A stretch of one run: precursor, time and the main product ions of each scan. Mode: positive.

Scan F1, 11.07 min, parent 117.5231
# above 60% of base peak
108.1141, 115.9688
# 25-60%
76.9351, 93.9584

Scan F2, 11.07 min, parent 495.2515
# above 60% of base peak
335.1250, 495.2496
# 5-25%
110.1060, 229.0604, 243.7999, 251.0751, 264.1001, 268.0573, 335.0489, 336.1307, 353.9057, 380.9555, 424.6650, 462.1429

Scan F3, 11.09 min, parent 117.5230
# above 60% of base peak
76.9334, 91.0465, 105.0203, 112.9550
# 25-60%
98.9447, 115.9630

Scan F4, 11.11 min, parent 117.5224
# above 60% of base peak
94.9426

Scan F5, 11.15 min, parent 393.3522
# above 60% of base peak
393.3539
# 25-60%
83.0851, 139.1476
# 5-25%
105.0686, 133.0890, 145.1000, 157.0991, 226.0444, 227.0276, 270.0830, 283.0528, 345.1157, 345.2444, 375.7418

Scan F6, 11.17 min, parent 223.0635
# above 60% of base peak
223.0654
# 25-60%
200.9760, 209.0172
# 5-25%
96.9714, 102.9018, 191.0025, 192.9826, 194.9971, 195.0384, 201.9769, 204.1301, 207.0415, 212.1444, 220.9126

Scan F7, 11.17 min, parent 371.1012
# above 60% of base peak
355.0704
# 25-60%
285.0042, 371.1032
# 5-25%
80.9499, 219.0145, 228.0804, 248.0269, 250.9700, 299.0612, 303.0165, 356.0728, 357.0409, 357.0754, 358.0747

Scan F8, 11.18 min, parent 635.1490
# above 60% of base peak
633.1495
# 25-60%
635.1469
# 5-25%
310.1064, 338.1024, 373.0970, 587.2548, 589.2690, 633.2959
# below 5%
339.1116, 374.0996, 375.0912, 588.2564, 590.2754

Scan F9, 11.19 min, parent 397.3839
# above 60% of base peak
83.0863, 147.1155, 161.1353, 176.9706, 215.1806, 243.2271, 278.0338
# 25-60%
149.1300, 216.1850, 262.2510, 274.2251, 279.2237, 287.2850, 342.0249

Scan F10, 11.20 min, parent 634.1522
# above 60% of base peak
338.1043, 589.2689, 634.1484
# 25-60%
310.1078, 339.1072, 588.2577, 590.2727
# 5-25%
167.0555, 224.0633, 252.1777, 340.1229, 372.0965, 374.0932, 587.2568

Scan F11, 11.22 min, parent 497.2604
# above 60% of base peak
497.2661
# 25-60%
335.1498
# 5-25%
127.0380, 145.0471, 147.1152, 164.9948, 174.9975, 189.0047, 261.2167, 267.0955, 281.0746, 332.1581, 335.2516, 337.1483

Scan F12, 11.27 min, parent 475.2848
# above 60% of base peak
313.1436, 475.2846
# 5-25%
203.0368, 257.0800, 259.0948, 271.0966, 314.1474, 419.2235
# below 5%
217.0475, 229.0503, 260.0992, 273.1133, 311.1332, 325.1485

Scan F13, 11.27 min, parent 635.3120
# above 60% of base peak
338.1034, 635.3123
# 25-60%
310.1067, 589.2685
# 5-25%
182.0881, 250.1595, 252.1738, 253.1780, 313.1363, 324.0904, 339.1078, 340.1170, 590.2745, 633.2948

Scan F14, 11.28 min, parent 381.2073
# above 60% of base peak
313.1470
# 25-60%
314.1455
# 5-25%
161.1314, 203.0332, 227.0681, 243.1068, 245.0529, 257.0800, 260.1338, 271.0970, 313.0590, 315.1420, 325.1353, 381.2054

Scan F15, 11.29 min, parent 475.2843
# above 60% of base peak
313.1440, 475.2850
# 5-25%
229.0486, 243.0640, 251.0673, 257.0844, 259.0931, 271.0972, 273.1117, 314.1500, 339.1477, 419.2193
# below 5%
229.0843, 297.1135

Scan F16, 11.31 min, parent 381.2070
# above 60% of base peak
313.1423
# 25-60%
257.0837
# 5-25%
173.0407, 189.0510, 203.1846, 215.0318, 215.1124, 241.1172, 245.0808, 258.0886, 271.0940, 272.1049, 314.1425, 381.2102

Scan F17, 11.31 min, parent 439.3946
# above 60% of base peak
439.3894
# 25-60%
109.1003, 177.1293, 205.1974, 219.2114, 231.1772
# 5-25%
83.0472, 121.1026, 123.1187, 124.1213, 219.1705, 369.3159, 393.0513, 416.2564

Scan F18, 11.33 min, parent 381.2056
# above 60% of base peak
313.1461
# 5-25%
90.9755, 155.0509, 157.0140, 183.0431, 203.0351, 215.0320, 229.0495, 229.0867, 255.0821, 257.0788, 271.0971, 314.1481, 381.2053

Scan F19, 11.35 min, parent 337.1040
# above 60% of base peak
337.1045
# 5-25%
93.0722, 100.0761, 114.0986, 303.3286, 321.3093
# below 5%
83.0845, 109.1057, 111.1121, 128.1065, 167.1861, 282.8551, 290.8761, 296.1012

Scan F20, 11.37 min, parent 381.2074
# above 60% of base peak
313.1428
# 25-60%
381.2057
# 5-25%
85.1029, 151.8231, 157.1203, 187.0718, 215.0366, 257.0820, 271.0938, 314.1423, 315.1355, 338.6745
# below 5%
274.9506, 285.1163

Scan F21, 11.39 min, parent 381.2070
# above 60% of base peak
313.1399
# 25-60%
257.0813
# 5-25%
112.1196, 161.1006, 215.0369, 233.0091, 245.0889, 253.0876, 255.0616, 266.0601, 271.0981, 314.1421, 338.3344, 379.0709

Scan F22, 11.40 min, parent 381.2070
# above 60% of base peak
313.1441
# 25-60%
257.0841
# 5-25%
88.0481, 203.0361, 229.0889, 243.1066, 255.1044, 259.0961, 271.1017, 314.1519, 321.1363, 328.1593, 357.2175, 381.2106

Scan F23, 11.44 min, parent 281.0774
# above 60% of base peak
281.0781
# 25-60%
84.0669, 84.0791, 93.0645, 95.0856, 135.9895, 149.0223, 172.0183, 198.0370, 219.0525, 240.1904, 240.2550, 241.8756, 266.2687

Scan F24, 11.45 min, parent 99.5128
# above 60% of base peak
97.0111, 99.5143
# 5-25%
88.0041, 93.4546, 97.2315

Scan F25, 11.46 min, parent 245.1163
# above 60% of base peak
245.1183
# 25-60%
189.0565
# 5-25%
80.9846, 99.0844, 116.9614, 116.9707, 124.0873, 131.0497, 145.9874, 146.0372, 148.0817, 159.0469, 177.0573, 189.0137

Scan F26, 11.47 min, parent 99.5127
# above 60% of base peak
97.0101
# 25-60%
88.0052
# 5-25%
79.0925, 83.0823, 94.9343, 96.9424

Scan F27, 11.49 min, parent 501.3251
# above 60% of base peak
250.1589
# 5-25%
220.1108, 234.1301, 235.1345, 251.1616
# below 5%
236.1360, 501.3262

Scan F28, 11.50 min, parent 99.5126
# above 60% of base peak
97.0108
# 25-60%
79.0006, 88.0019
# 5-25%
92.9488, 97.0679, 98.0045

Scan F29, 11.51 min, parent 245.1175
# above 60% of base peak
245.1160
# 25-60%
189.0540
# 5-25%
124.0912, 155.0575, 187.0914, 190.0627, 194.8720, 200.0821, 210.7868, 215.8897
# below 5%
131.0526, 159.0999, 211.0735, 242.0609

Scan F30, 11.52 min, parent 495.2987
# above 60% of base peak
495.3010
# 5-25%
250.1565, 267.0962, 493.3897
# below 5%
162.9070, 235.1378, 268.1068, 335.1236, 428.7119, 430.2323, 469.1031, 475.3242, 492.3753, 493.3402

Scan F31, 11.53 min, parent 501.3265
# above 60% of base peak
250.1577
# 25-60%
234.1264, 235.1412
# 5-25%
190.0834, 220.1143, 236.1446, 251.1329, 251.1621, 327.3126, 394.9227, 439.8480, 453.7749, 482.2592, 499.3073

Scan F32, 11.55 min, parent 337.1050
# above 60% of base peak
337.1040
# below 5%
97.0659, 105.0706, 171.9440, 193.0711, 205.1933, 212.1998, 213.0613, 237.1830, 304.8664, 308.1020, 335.1530, 335.2556, 335.3364

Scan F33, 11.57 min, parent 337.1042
# above 60% of base peak
337.1052
# 5-25%
97.0990, 218.8644, 231.9132, 280.1901, 296.3311, 304.2977, 310.0754, 314.0374, 318.8812
# below 5%
247.2374, 284.3000, 308.0894, 309.8993

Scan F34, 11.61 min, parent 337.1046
# above 60% of base peak
337.1057
# 5-25%
302.0576
# below 5%
216.0078, 221.9036, 226.2191, 284.2449, 308.8898, 310.0804, 311.1230, 335.0927

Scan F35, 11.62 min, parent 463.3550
# above 60% of base peak
463.3583
# 5-25%
111.1021, 167.0446, 181.9546, 339.2709, 460.1836, 461.2666
# below 5%
155.0095, 157.1042, 195.1060, 217.1867, 325.8005, 337.2762, 461.3078

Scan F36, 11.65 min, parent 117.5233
# above 60% of base peak
94.9407, 115.9634

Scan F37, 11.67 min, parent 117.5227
# above 60% of base peak
75.9370, 76.0387, 76.9356
# 25-60%
76.9174

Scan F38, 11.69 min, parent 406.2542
# above 60% of base peak
385.7407, 394.7443
# 25-60%
85.0292, 386.2404, 395.2503
# 5-25%
127.0411, 282.1021, 384.2444, 386.7353, 387.2324, 387.7455, 395.7386, 396.2462, 406.2534

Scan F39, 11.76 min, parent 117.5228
# above 60% of base peak
112.9348

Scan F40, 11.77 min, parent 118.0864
# above 60% of base peak
118.0868
# 5-25%
76.9335

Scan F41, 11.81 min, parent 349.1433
# above 60% of base peak
349.1409
# 5-25%
123.1174, 135.1214, 169.0705, 218.1292, 271.1346, 310.1390, 331.1459, 347.0193

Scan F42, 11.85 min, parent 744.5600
# above 60% of base peak
550.5199, 568.5288, 744.5561
# 25-60%
324.3265, 551.5257, 569.5364
# 5-25%
148.9991, 244.2247, 306.3141, 325.3318, 532.5074, 533.5021, 570.5453, 599.5135

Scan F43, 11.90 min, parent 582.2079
# above 60% of base peak
299.0604
# 25-60%
223.0648, 371.1032, 519.1393
# 5-25%
167.0549, 225.0410, 281.0508, 285.0111, 300.0612, 301.0631, 344.9825, 355.0725, 503.1159, 521.1409

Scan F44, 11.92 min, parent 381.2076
# above 60% of base peak
313.1419
# 25-60%
257.0798, 271.0940
# 5-25%
124.0845, 161.1302, 173.0986, 175.0771, 192.9087, 201.0554, 201.0916, 203.0278, 314.1446, 353.2480, 360.9587

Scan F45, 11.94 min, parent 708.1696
# above 60% of base peak
708.1688
# 5-25%
223.0622, 225.0444, 299.0634, 301.0610, 356.0692, 357.0665, 358.0686, 359.0272, 361.0281, 371.1003, 372.1039, 373.0987, 374.0987

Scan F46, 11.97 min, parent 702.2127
# above 60% of base peak
299.0611, 371.1025
# 25-60%
223.0664, 225.0429, 285.0141, 355.0719, 359.0290, 429.0898, 445.1202, 573.4885, 575.4972
# 5-25%
356.0755, 372.0990, 574.4935

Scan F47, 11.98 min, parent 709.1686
# above 60% of base peak
707.1657
# 25-60%
709.1739
# 5-25%
264.2740, 276.2683, 358.0661
# below 5%
87.0477, 99.0779, 133.0965, 155.0095, 209.1317, 224.0656, 229.0832, 251.0709

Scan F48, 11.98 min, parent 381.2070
# above 60% of base peak
313.1434
# 5-25%
81.0687, 159.0361, 182.9006, 215.0720, 237.7312, 245.0829, 257.0536, 257.0841, 259.0929, 271.0951, 314.1496, 336.9855, 381.2063

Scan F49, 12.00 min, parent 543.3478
# above 60% of base peak
257.0821, 313.1454
# 5-25%
203.0346, 215.0340, 215.0708, 229.0858, 258.0834, 259.0981, 314.1487, 315.1567, 475.2134, 475.2839, 476.2885
# below 5%
211.0734

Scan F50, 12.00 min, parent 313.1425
# above 60% of base peak
257.0826, 313.1445
# 25-60%
203.0314
# 5-25%
102.0902, 149.0602, 159.0827, 168.0824, 177.0198, 187.0764, 204.0369, 229.0868, 243.0654, 259.1031, 298.1029

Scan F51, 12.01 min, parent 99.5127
# above 60% of base peak
97.0097
# 25-60%
78.9993
# 5-25%
88.0007, 92.9487, 97.0520

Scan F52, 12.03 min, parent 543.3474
# above 60% of base peak
257.0823, 313.1459
# 25-60%
475.2830
# 5-25%
187.0414, 203.0346, 215.0353, 215.0744, 229.0849, 255.0855, 258.0659, 258.0813, 273.0601, 314.1453, 476.2882

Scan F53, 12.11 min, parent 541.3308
# above 60% of base peak
313.1440
# 25-60%
381.2062, 541.3314
# 5-25%
161.1328, 215.0331, 257.0823, 271.0961, 297.1116, 314.1473, 382.2122
# below 5%
215.0724, 241.0495, 259.0974, 312.1353

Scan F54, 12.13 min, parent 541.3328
# above 60% of base peak
313.1443
# 25-60%
541.3347
# 5-25%
159.0808, 161.1324, 215.0308, 215.0638, 257.0795, 269.0823, 271.0992, 281.0805, 314.1487, 325.1531, 381.1604, 381.2097

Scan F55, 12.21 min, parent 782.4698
# above 60% of base peak
250.1588
# 5-25%
234.1296, 235.1361, 251.1610, 252.1734, 499.3118, 782.4650
# below 5%
220.1158, 236.1402, 335.2579, 337.2668, 497.3003, 500.3079, 617.5198

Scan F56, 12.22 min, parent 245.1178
# above 60% of base peak
245.1192
# 25-60%
189.0551
# 5-25%
74.9388, 133.9714, 143.9724, 159.0507, 162.8877, 174.0539, 174.9954, 177.0513, 187.0405, 190.0611, 217.0939, 222.8677

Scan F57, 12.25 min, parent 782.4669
# above 60% of base peak
250.1593
# 5-25%
220.1112, 234.1254, 235.1363, 251.1615, 252.1720, 335.2581, 339.2874, 340.2896, 499.3110, 500.3133, 617.5098, 618.5092, 782.4664

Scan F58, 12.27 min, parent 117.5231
# above 60% of base peak
76.9364, 94.9431, 112.9558
# 25-60%
113.9590

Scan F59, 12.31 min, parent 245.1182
# above 60% of base peak
245.1155
# 25-60%
189.0541
# 5-25%
110.0696, 131.0499, 132.0518, 170.9993, 182.9521, 188.0724, 188.1207, 190.0560, 205.1926, 210.0732, 230.8903, 243.2844

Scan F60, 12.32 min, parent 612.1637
# above 60% of base peak
223.0639, 299.0625
# 25-60%
225.0431, 297.0822, 355.0703
# 5-25%
281.0485, 285.0113, 298.0851, 300.0641, 301.0552, 356.0731, 371.1031, 373.0852, 612.1561

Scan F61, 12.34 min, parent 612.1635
# above 60% of base peak
223.0634, 297.0814, 299.0621, 355.0692
# 25-60%
225.0434
# 5-25%
226.0428, 281.0515, 298.0833, 300.0611, 301.0630, 356.0719, 371.1017, 373.0804, 595.1412

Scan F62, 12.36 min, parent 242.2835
# above 60% of base peak
242.2820
# 25-60%
189.0532
# 5-25%
84.0795, 121.1015, 125.9644, 168.0945, 178.9551, 179.0847, 189.0279, 199.2247, 200.0725, 214.0616, 227.0699, 230.8884

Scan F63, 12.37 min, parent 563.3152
# above 60% of base peak
563.3145
# 25-60%
403.1907
# 5-25%
404.1994
# below 5%
102.0774, 165.1293, 190.8962, 226.9539, 250.1580, 333.2395, 337.1088, 338.1205, 546.4761, 560.4678, 561.4766

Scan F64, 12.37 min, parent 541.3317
# above 60% of base peak
381.2060
# 25-60%
541.3332
# 5-25%
241.0761, 313.1403, 325.1458, 339.1638, 382.2134, 521.4595
# below 5%
262.2543, 281.0815, 294.3205, 340.1611, 353.2137, 520.4725

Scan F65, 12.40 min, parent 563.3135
# above 60% of base peak
563.3128
# 25-60%
403.1878
# 5-25%
337.1111, 404.1907, 560.4617
# below 5%
191.0293, 250.1525, 250.1755, 284.8102, 315.9885, 403.1203, 405.1955, 561.3234, 561.4913

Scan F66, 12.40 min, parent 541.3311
# above 60% of base peak
381.2061
# 25-60%
541.3312
# 5-25%
262.2531, 281.0752, 297.1106, 339.1571, 382.2098
# below 5%
201.0915, 250.2539, 313.1401, 325.1380, 502.4641, 520.4598, 520.4816

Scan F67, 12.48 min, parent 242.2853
# above 60% of base peak
242.2867
# 5-25%
106.0324, 143.0862, 171.0750, 172.0577, 175.0763, 189.0474, 192.9991, 197.0179, 198.1031, 202.0551, 211.0744, 227.0714, 229.0853

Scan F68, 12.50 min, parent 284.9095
# above 60% of base peak
261.8977
# 25-60%
192.8713, 233.8997, 262.8985, 263.8889, 279.9067
# 5-25%
117.0727, 224.1753, 234.8999, 235.8710, 251.9033, 278.8816, 280.8977, 283.1181

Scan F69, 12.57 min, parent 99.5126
# above 60% of base peak
97.0103
# 25-60%
88.0040
# 5-25%
98.0065

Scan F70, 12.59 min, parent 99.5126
# above 60% of base peak
88.0052, 97.0099
# 25-60%
97.9942
# 5-25%
78.9984, 83.0845, 92.9445, 98.0082

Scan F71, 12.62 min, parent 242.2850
# above 60% of base peak
242.2819
# 5-25%
83.0867, 85.1010, 121.0659, 131.0489, 147.0482, 151.9767, 154.0523, 155.0869, 209.0779, 211.0611, 213.0470, 218.0226, 229.0849

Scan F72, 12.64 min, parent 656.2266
# above 60% of base peak
299.0634, 355.0727
# 25-60%
225.0435, 285.0106, 356.0745, 371.1010, 372.1061, 445.1196, 653.4747
# 5-25%
223.0623, 281.0543, 286.0120, 359.0287, 373.0999

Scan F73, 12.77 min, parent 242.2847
# above 60% of base peak
242.2821
# 5-25%
85.1016, 133.9746, 157.9749, 158.9639, 179.9836, 183.0781, 188.0730, 189.0513, 199.2313, 200.0492, 218.0379, 226.9049, 228.0537

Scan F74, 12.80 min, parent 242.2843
# above 60% of base peak
242.2863
# 5-25%
115.9606, 131.0480, 135.9922, 161.0639, 173.0611, 182.1985, 184.0867, 185.0795, 189.0581, 197.9916, 203.0770, 212.0473, 231.9008

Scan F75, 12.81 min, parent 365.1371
# above 60% of base peak
365.1371
# 5-25%
83.0601, 101.0575, 191.9056, 192.0749, 195.0356, 226.9505, 227.0639, 285.8237, 305.7168, 323.2528, 323.6988, 329.0344, 346.7223

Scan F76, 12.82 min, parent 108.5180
# above 60% of base peak
97.0116, 98.0185, 98.9663
# 25-60%
87.1131, 106.0144

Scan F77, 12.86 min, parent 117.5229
# above 60% of base peak
75.9533, 94.9474
# 25-60%
76.9352, 112.9562

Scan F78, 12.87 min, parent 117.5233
# above 60% of base peak
76.9337
# 25-60%
74.9400, 95.9511
# 5-25%
94.9411

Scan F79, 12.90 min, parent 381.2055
# above 60% of base peak
313.1473
# 5-25%
90.9765, 203.0343, 215.0337, 230.0581, 239.0743, 255.0992, 257.0817, 264.1582, 270.8459, 314.1461, 328.2065, 373.1484, 381.2089

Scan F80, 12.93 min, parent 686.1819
# above 60% of base peak
223.0634, 225.0424, 299.0603, 355.0685, 686.1793
# 25-60%
285.0087, 371.1041, 372.1027
# 5-25%
281.0491, 297.0800, 300.0613, 356.0723, 359.0296, 429.0885

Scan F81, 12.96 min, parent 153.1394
# above 60% of base peak
153.1381
# 5-25%
111.0899, 112.0889, 124.0901, 135.0558, 137.0848, 137.0963

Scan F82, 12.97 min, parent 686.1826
# above 60% of base peak
223.0631, 225.0434, 299.0626, 355.0700, 371.1030, 686.1791
# 25-60%
285.0114, 297.0855, 356.0721, 372.1011
# 5-25%
226.0453, 281.0479, 357.0709, 373.0812

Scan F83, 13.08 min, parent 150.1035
# above 60% of base peak
150.1037
# 5-25%
109.0780, 110.0582, 122.0840, 127.9943, 133.0788
# below 5%
139.0814

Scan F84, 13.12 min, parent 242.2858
# above 60% of base peak
242.2848
# 5-25%
86.0944, 125.0961, 131.0487, 135.0829, 159.0777, 160.9557, 169.0894, 176.0379, 189.0510, 226.1803, 228.8916, 231.9245, 240.2295

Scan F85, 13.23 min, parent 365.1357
# above 60% of base peak
365.1366
# 5-25%
80.9484, 83.0851, 90.9768, 110.1019, 119.0458, 151.0833, 158.9686, 174.0287, 246.0777, 255.9510, 327.0458, 327.1579, 362.9575

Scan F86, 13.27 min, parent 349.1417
# above 60% of base peak
349.1437
# 5-25%
101.0611, 176.1402, 178.9693, 197.0761, 208.9091, 264.1402, 273.9918, 290.1870, 305.9522, 310.9586, 311.1261, 331.1935, 347.2574

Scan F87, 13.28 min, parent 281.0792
# above 60% of base peak
240.2728, 281.0824
# 25-60%
231.9106, 238.8392, 240.1492, 240.9028, 279.2259
# 5-25%
83.0827, 134.0935, 222.1177, 242.2142, 244.8368, 245.0918, 279.1908

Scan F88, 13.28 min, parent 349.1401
# above 60% of base peak
349.1378
# 5-25%
131.0715, 139.1400, 166.9904, 169.0861, 209.0628, 240.9642, 283.0956, 329.1333, 330.1328, 341.7979, 344.1773, 347.1825, 347.2187

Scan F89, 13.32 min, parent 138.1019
# above 60% of base peak
138.1005
# 5-25%
80.9471, 86.8652, 97.0763, 111.0939, 115.9673, 116.9762, 120.0395, 122.0800

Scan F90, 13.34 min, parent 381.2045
# above 60% of base peak
313.1414
# 25-60%
257.0844, 381.1989
# 5-25%
187.0387, 195.0863, 216.9213, 243.0996, 257.0427, 259.0891, 271.0771, 314.1454, 333.1048, 346.7201, 357.1982

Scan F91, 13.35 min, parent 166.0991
# above 60% of base peak
166.0974
# 25-60%
124.0850
# 5-25%
83.0615, 123.0996, 125.0721, 125.0909, 148.0874, 149.0750
# below 5%
150.0625

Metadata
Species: Citrus sinensis
Instrument: maXis 4G
Preparation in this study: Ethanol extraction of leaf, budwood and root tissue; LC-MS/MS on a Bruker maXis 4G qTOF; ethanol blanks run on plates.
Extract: ethanol
Health: Sick
Genotype: rootstock Swingle
Setting: orchard grove
Strain: Valencia scion
Material: Roots
Disease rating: 4
Title: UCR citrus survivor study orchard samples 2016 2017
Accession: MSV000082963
